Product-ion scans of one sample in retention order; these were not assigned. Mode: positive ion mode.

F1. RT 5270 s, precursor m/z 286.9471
x:104.9919, h:100.00
x:177.0675, h:28.44
x:204.9551, h:4.84

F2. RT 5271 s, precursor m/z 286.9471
x:104.9063, h:100.00
x:269.2313, h:51.71
x:205.0456, h:28.98
x:270.1119, h:25.08
x:227.0609, h:19.77
x:213.1519, h:17.99
x:177.1268, h:17.65
x:244.2888, h:14.89
x:229.0480, h:8.86
x:228.0196, h:8.18
x:241.0688, h:7.94
x:176.0515, h:6.64
x:185.1693, h:5.98
x:139.0220, h:5.84
x:161.0498, h:5.09
x:245.2120, h:5.01
x:205.9354, h:4.62
x:217.1771, h:4.42
x:154.0332, h:4.34
x:115.0883, h:4.24
x:226.0141, h:4.01
x:223.1839, h:3.99
x:245.8251, h:3.98
x:121.0275, h:3.65
x:137.0947, h:3.54
x:163.1678, h:3.50
x:184.1126, h:3.42
x:255.1227, h:3.25
x:152.1833, h:3.11
x:186.9913, h:3.05

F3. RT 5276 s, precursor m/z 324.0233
x:264.9867, h:100.00
x:264.0028, h:47.27
x:222.9764, h:17.32
x:265.9886, h:7.84

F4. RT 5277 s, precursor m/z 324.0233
x:265.0048, h:100.00
x:264.0441, h:91.67
x:306.2029, h:62.73
x:266.1421, h:24.54
x:307.1366, h:22.93
x:305.2305, h:18.01
x:180.0466, h:9.77
x:237.2439, h:6.57
x:123.1073, h:6.41
x:282.0122, h:6.40
x:296.2749, h:6.39
x:282.7908, h:5.44
x:279.9486, h:5.30
x:267.0931, h:5.17
x:205.0887, h:4.92
x:235.1956, h:4.39
x:295.2712, h:4.33
x:239.1044, h:4.26
x:242.0647, h:4.05
x:209.0854, h:3.80
x:289.3526, h:3.75
x:240.1786, h:3.67
x:208.1660, h:3.29
x:281.1609, h:3.17
x:279.2243, h:3.13

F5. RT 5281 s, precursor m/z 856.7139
x:183.9648, h:100.00
x:797.6533, h:52.54
x:796.7117, h:13.34
x:838.8837, h:13.28
x:600.5316, h:11.83
x:772.0853, h:9.92
x:798.6694, h:9.19
x:839.8007, h:6.33
x:574.5806, h:5.41
x:599.6498, h:5.24
x:820.6079, h:5.01
x:769.6556, h:3.92
x:465.4216, h:3.38

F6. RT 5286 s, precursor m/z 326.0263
x:265.9963, h:100.00
x:266.9950, h:54.74
x:308.2472, h:40.75
x:309.2969, h:13.34
x:307.2729, h:9.40
x:290.1808, h:8.01
x:284.1154, h:8.00
x:268.1523, h:7.29
x:252.1335, h:5.65
x:194.1260, h:4.27
x:243.9755, h:3.99
x:282.1197, h:3.05

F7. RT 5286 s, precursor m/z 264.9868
x:222.9766, h:100.00
x:264.9866, h:79.30
x:223.9779, h:75.78
x:224.9787, h:24.99
x:247.2419, h:8.11
x:221.9924, h:5.83

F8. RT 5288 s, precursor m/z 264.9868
x:247.1877, h:100.00
x:191.2019, h:6.91
x:149.1163, h:6.64
x:165.1541, h:6.57
x:108.9970, h:6.54
x:151.1018, h:5.93
x:81.0538, h:5.91
x:177.0793, h:5.45
x:248.1359, h:5.34
x:123.1225, h:4.76
x:135.0033, h:4.67
x:137.1580, h:4.49
x:205.0885, h:4.42
x:207.1277, h:4.39
x:95.0036, h:4.24
x:223.1972, h:3.95
x:125.0682, h:3.24
x:167.2080, h:3.14
x:83.0924, h:3.08

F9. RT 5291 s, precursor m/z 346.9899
x:329.3268, h:100.00
x:259.2402, h:29.29
x:330.2866, h:27.50
x:305.1921, h:19.67
x:301.3247, h:18.98
x:189.1017, h:17.94
x:187.0209, h:17.00
x:287.1810, h:16.44
x:277.2627, h:11.88
x:113.0816, h:11.60
x:123.1016, h:11.03
x:311.2286, h:10.23
x:265.1591, h:9.53
x:227.0969, h:9.26
x:275.1917, h:8.94
x:195.2025, h:8.82
x:262.1504, h:8.48
x:291.3234, h:7.14
x:289.2382, h:6.83
x:213.2664, h:6.68
x:253.2653, h:5.75
x:204.9469, h:5.51
x:231.0303, h:5.22
x:305.8237, h:5.21
x:181.1940, h:4.89
x:191.1902, h:4.20
x:104.8945, h:4.18
x:162.9926, h:4.02
x:338.3475, h:3.69
x:125.0565, h:3.62
x:95.0976, h:3.61
x:187.9547, h:3.28
x:152.0175, h:3.26
x:288.0258, h:3.26
x:157.1103, h:3.15

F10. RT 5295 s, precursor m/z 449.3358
x:431.3496, h:100.00
x:389.3765, h:32.48
x:142.0604, h:23.49
x:141.1033, h:22.23
x:291.1721, h:22.00
x:432.3193, h:16.08
x:391.2346, h:14.91
x:403.3781, h:12.69
x:85.0603, h:11.16
x:289.1084, h:9.18
x:367.2047, h:8.99
x:407.4393, h:8.96
x:363.8885, h:8.78
x:365.1194, h:8.75
x:413.3564, h:8.03
x:309.2106, h:7.94
x:390.2661, h:7.73
x:393.2653, h:7.51
x:405.2670, h:7.48
x:433.2785, h:6.70
x:308.1736, h:6.05
x:307.1722, h:5.89
x:440.8053, h:5.68
x:277.1712, h:5.60
x:197.0638, h:5.31
x:366.1122, h:5.24
x:388.6768, h:5.10
x:414.3106, h:4.91
x:406.3723, h:4.26
x:347.2261, h:3.76
x:310.9120, h:3.50
x:411.2805, h:3.39
x:419.1958, h:3.35
x:337.0777, h:3.25
x:377.1183, h:3.19
x:392.2910, h:3.18

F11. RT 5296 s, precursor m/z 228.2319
x:128.0273, h:100.00
x:210.0051, h:81.42
x:211.1697, h:53.06
x:186.1165, h:47.56
x:170.1021, h:42.18
x:168.0277, h:36.24
x:185.0512, h:21.38
x:169.0742, h:18.39
x:187.0165, h:18.18
x:192.1127, h:17.85
x:182.0202, h:14.23
x:88.0366, h:11.63
x:183.0447, h:10.79
x:138.0782, h:9.93
x:111.1474, h:8.57
x:83.0625, h:7.66
x:212.1808, h:6.78
x:194.1815, h:5.68
x:193.1033, h:5.58
x:152.9730, h:5.14
x:155.1256, h:4.82
x:141.0206, h:4.66
x:171.1852, h:4.47
x:114.0557, h:4.41
x:56.9289, h:4.30
x:124.0410, h:4.19
x:110.0365, h:3.86
x:142.9457, h:3.56

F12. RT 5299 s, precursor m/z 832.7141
x:183.9963, h:100.00
x:832.7123, h:20.41
x:355.0917, h:18.53
x:814.7784, h:16.47
x:503.0807, h:7.30
x:772.5896, h:7.16
x:815.7558, h:7.10
x:773.6156, h:5.59
x:747.8384, h:5.10
x:561.6780, h:4.92
x:774.6031, h:3.79
x:535.5203, h:3.70
x:184.9922, h:3.54
x:356.1725, h:3.37
x:576.8347, h:3.34

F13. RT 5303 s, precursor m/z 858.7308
x:184.0100, h:100.00
x:840.6990, h:12.99
x:594.5604, h:7.07
x:799.7877, h:6.77
x:841.8220, h:6.40
x:798.8474, h:5.04
x:816.5494, h:3.01

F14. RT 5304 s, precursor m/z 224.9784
x:207.0754, h:100.00
x:208.0299, h:25.17
x:179.1083, h:22.01
x:164.9933, h:16.81
x:183.1575, h:15.52
x:137.0966, h:9.40
x:189.1837, h:8.54
x:167.0394, h:8.42
x:182.1230, h:7.92
x:150.1778, h:7.18
x:151.1326, h:7.06
x:123.1082, h:6.28
x:124.0424, h:4.83
x:149.0467, h:3.98
x:210.9873, h:3.57
x:197.1137, h:3.49
x:161.1356, h:3.37
x:168.0710, h:3.27

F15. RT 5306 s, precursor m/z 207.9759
x:207.9758, h:100.00
x:166.0862, h:3.08
x:148.1117, h:1.97
x:151.1238, h:1.55
x:166.1211, h:1.23
x:98.0962, h:1.17
x:190.0861, h:1.11
x:187.8044, h:1.05
x:92.8658, h:1.03
x:149.1572, h:0.98

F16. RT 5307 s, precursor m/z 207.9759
x:191.1877, h:100.00
x:180.1579, h:86.82
x:166.0840, h:77.54
x:190.1154, h:62.74
x:152.0368, h:48.19
x:116.0457, h:36.60
x:163.1570, h:15.50
x:151.1543, h:14.59
x:149.0693, h:12.83
x:162.1628, h:11.08
x:148.0536, h:10.89
x:176.1708, h:10.35
x:136.1058, h:10.13
x:138.1479, h:8.45
x:113.0411, h:7.19
x:133.0011, h:6.12
x:109.0789, h:6.00
x:192.1929, h:5.37
x:83.9445, h:4.74
x:164.1115, h:4.57
x:69.0210, h:4.49
x:194.1559, h:4.38

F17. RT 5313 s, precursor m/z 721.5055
x:703.5469, h:100.00
x:661.4959, h:95.11
x:184.0969, h:53.01
x:597.7231, h:47.42
x:636.2481, h:46.57
x:185.1223, h:40.55
x:686.3993, h:25.18
x:675.7553, h:24.68
x:663.5205, h:22.86
x:658.5831, h:22.42
x:624.2847, h:22.11
x:594.5661, h:20.79
x:637.1804, h:20.59
x:704.8032, h:20.24
x:685.5816, h:20.10
x:662.3787, h:19.33
x:571.4399, h:18.54
x:664.4968, h:17.49
x:438.5213, h:15.96
x:676.8934, h:15.86
x:698.3527, h:15.52
x:542.2703, h:14.78
x:678.9313, h:14.65
x:422.4366, h:14.49
x:648.9407, h:14.14
x:705.6252, h:13.90
x:630.7079, h:13.53
x:606.5034, h:12.65
x:595.6287, h:12.63
x:478.0441, h:12.30
x:414.4131, h:11.31
x:283.2653, h:11.30
x:533.5705, h:11.05
x:397.3503, h:10.15
x:677.5815, h:9.66
x:570.6243, h:9.18

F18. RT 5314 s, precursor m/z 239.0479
x:138.0003, h:100.00
x:179.0268, h:81.20
x:197.0408, h:77.44
x:180.9948, h:51.07
x:116.9678, h:46.07
x:162.0004, h:42.21
x:196.0393, h:27.88
x:182.1537, h:21.26
x:117.9711, h:14.87
x:138.9844, h:10.74
x:156.0110, h:7.57
x:180.0110, h:7.12
x:221.2018, h:5.55
x:222.1849, h:5.51
x:196.1688, h:4.65
x:139.9688, h:3.19

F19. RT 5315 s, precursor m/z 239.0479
x:178.9899, h:100.00
x:197.0528, h:47.90
x:221.0950, h:39.18
x:239.0516, h:22.84
x:196.0373, h:17.09
x:182.1925, h:8.45
x:133.0173, h:7.78
x:181.0327, h:6.43
x:222.1219, h:5.94
x:193.1538, h:4.53
x:195.1335, h:4.35
x:177.1117, h:3.56
x:124.0377, h:3.20

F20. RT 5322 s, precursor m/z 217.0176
x:154.9826, h:100.00
x:199.0582, h:98.29
x:157.0400, h:92.38
x:173.0749, h:84.28
x:158.1692, h:17.22
x:158.9161, h:11.73
x:174.0483, h:10.77
x:175.1699, h:10.50
x:129.0736, h:9.78
x:147.0151, h:9.74
x:138.0956, h:7.93
x:200.1477, h:7.60
x:135.0861, h:6.77
x:124.9873, h:5.46
x:111.1083, h:5.08
x:182.1844, h:3.87
x:121.1279, h:3.22
x:130.0328, h:3.13

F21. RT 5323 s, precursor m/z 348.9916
x:331.2491, h:100.00
x:288.9822, h:42.82
x:267.0478, h:31.58
x:291.1681, h:30.79
x:332.2586, h:20.20
x:247.2304, h:17.28
x:285.2981, h:15.68
x:321.2603, h:15.11
x:195.0897, h:13.57
x:205.1549, h:12.28
x:265.0996, h:11.51
x:340.7003, h:10.26
x:249.2608, h:10.16
x:313.2102, h:8.78
x:153.0452, h:8.66
x:179.1017, h:7.54
x:180.9714, h:7.27
x:235.2682, h:7.02
x:134.0049, h:6.46
x:303.1758, h:6.30
x:166.1310, h:6.25
x:122.9974, h:5.67
x:273.3173, h:5.56
x:199.1657, h:5.47
x:236.0942, h:5.26
x:151.0917, h:5.05
x:245.1537, h:4.62
x:307.3634, h:4.38
x:322.3501, h:4.27
x:290.0137, h:4.17
x:305.2538, h:4.10
x:267.8381, h:4.03
x:261.1733, h:3.84
x:132.9577, h:3.66
x:223.1310, h:3.65
x:253.0298, h:3.55

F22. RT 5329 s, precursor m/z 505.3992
x:487.4836, h:100.00
x:497.1526, h:43.21
x:488.3652, h:33.82
x:447.2549, h:17.57
x:445.3001, h:16.75
x:421.0311, h:14.31
x:446.2463, h:13.51
x:391.4522, h:9.86
x:423.1217, h:9.68
x:469.7107, h:8.17
x:418.4127, h:7.56
x:420.1707, h:7.41
x:470.3546, h:7.34
x:109.0968, h:6.90
x:448.2175, h:6.23
x:303.2747, h:6.12
x:365.0252, h:6.05
x:347.0269, h:5.97
x:442.3994, h:4.88
x:333.3001, h:4.73
x:443.4845, h:4.69
x:278.0997, h:4.56
x:471.3477, h:4.48
x:349.2692, h:4.43
x:206.0054, h:4.40
x:305.2098, h:4.33
x:331.1875, h:4.24
x:317.3383, h:3.95
x:413.0756, h:3.89
x:231.9913, h:3.79
x:449.2950, h:3.66
x:335.2644, h:3.30
x:351.4260, h:3.28
x:184.1079, h:3.20
x:360.3718, h:3.11
x:220.0956, h:3.10

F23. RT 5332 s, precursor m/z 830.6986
x:184.0147, h:100.00
x:812.6991, h:24.41
x:689.7003, h:18.68
x:770.7012, h:16.44
x:771.6459, h:15.43
x:772.8776, h:12.12
x:574.6025, h:7.03
x:588.8152, h:5.89
x:813.7763, h:5.76
x:769.6947, h:5.03
x:795.3604, h:4.79
x:668.8477, h:4.23
x:768.8623, h:4.06
x:438.9993, h:3.67
x:571.5226, h:3.66
x:559.4288, h:3.21
x:748.5258, h:3.15
x:746.3106, h:3.03
x:647.7081, h:3.01

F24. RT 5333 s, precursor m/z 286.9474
x:104.9919, h:100.00
x:177.0673, h:26.61

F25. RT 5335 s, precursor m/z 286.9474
x:104.9242, h:100.00
x:269.1151, h:60.19
x:228.8675, h:30.39
x:177.0580, h:29.00
x:227.0602, h:18.84
x:204.8987, h:18.73
x:213.1440, h:11.53
x:243.1590, h:10.70
x:278.2913, h:8.80
x:245.0716, h:8.46
x:187.1885, h:7.90
x:244.0802, h:7.65
x:183.0945, h:7.13
x:268.3073, h:6.95
x:270.0507, h:6.70
x:155.0883, h:6.54
x:138.8986, h:6.14
x:128.9452, h:5.73
x:189.0557, h:5.59
x:183.9906, h:4.52
x:187.9987, h:3.51
x:132.9682, h:3.31
x:257.8297, h:3.11
x:178.0512, h:3.02

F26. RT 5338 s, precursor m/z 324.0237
x:264.9264, h:100.00
x:264.0060, h:76.23
x:306.2135, h:66.14
x:307.1749, h:21.85
x:265.9613, h:18.61
x:305.2096, h:11.48
x:278.1569, h:10.40
x:267.1297, h:9.77
x:282.1396, h:9.48
x:296.0924, h:9.33
x:287.8859, h:6.58
x:140.0143, h:5.44
x:281.0081, h:5.31
x:169.0524, h:3.98
x:260.1196, h:3.97
x:176.0529, h:3.79
x:289.2737, h:3.72
x:187.0089, h:3.35
x:269.1865, h:3.35
x:209.0597, h:3.29
x:235.0558, h:3.29
x:294.3140, h:3.28
x:111.1055, h:3.20
x:192.9574, h:3.06
x:261.2443, h:3.00

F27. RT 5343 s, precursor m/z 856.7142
x:183.9621, h:100.00
x:797.6868, h:60.10
x:796.6666, h:26.00
x:838.7014, h:23.39
x:600.5834, h:14.62
x:769.5657, h:9.45
x:574.6115, h:8.43
x:572.9514, h:7.47
x:775.1550, h:7.38
x:795.9718, h:5.17
x:798.9166, h:5.04
x:599.6829, h:4.78
x:573.7357, h:4.46
x:648.5599, h:4.39
x:674.4962, h:4.18
x:811.7432, h:4.00
x:305.2304, h:3.92
x:813.7154, h:3.59
x:442.2737, h:3.39
x:584.3807, h:3.27
x:771.9734, h:3.07
x:694.4025, h:3.01

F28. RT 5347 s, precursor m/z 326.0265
x:265.9990, h:100.00
x:267.0090, h:50.78
x:308.3135, h:43.29
x:309.2954, h:13.56
x:181.9431, h:5.03
x:268.0759, h:5.01
x:291.3640, h:4.63
x:307.3594, h:3.80
x:251.1362, h:3.16

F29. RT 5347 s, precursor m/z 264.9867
x:222.9767, h:100.00
x:264.9868, h:85.60
x:223.9780, h:82.91
x:224.9787, h:27.08
x:247.2422, h:8.43
x:221.9927, h:5.62

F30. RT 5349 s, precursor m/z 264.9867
x:247.2169, h:100.00
x:149.1260, h:7.30
x:191.0984, h:6.64
x:134.9917, h:6.62
x:207.1707, h:6.31
x:95.0070, h:6.18
x:151.1265, h:6.00
x:111.0724, h:5.87
x:177.1163, h:5.87
x:163.1979, h:5.29
x:81.0593, h:5.00
x:218.9707, h:4.49
x:165.1326, h:4.30
x:137.1035, h:4.26
x:246.2592, h:4.01
x:109.0640, h:3.88
x:123.0126, h:3.58
x:179.1852, h:3.40
x:205.0865, h:3.39
x:223.2350, h:3.14

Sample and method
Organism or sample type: Homo sapiens
MS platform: LTQ Orbitrap Velos
Run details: treatment: mock infection; time: 18 hours; method: lipidomics, positive mode; material: Calu-3 2B4 cells
Title: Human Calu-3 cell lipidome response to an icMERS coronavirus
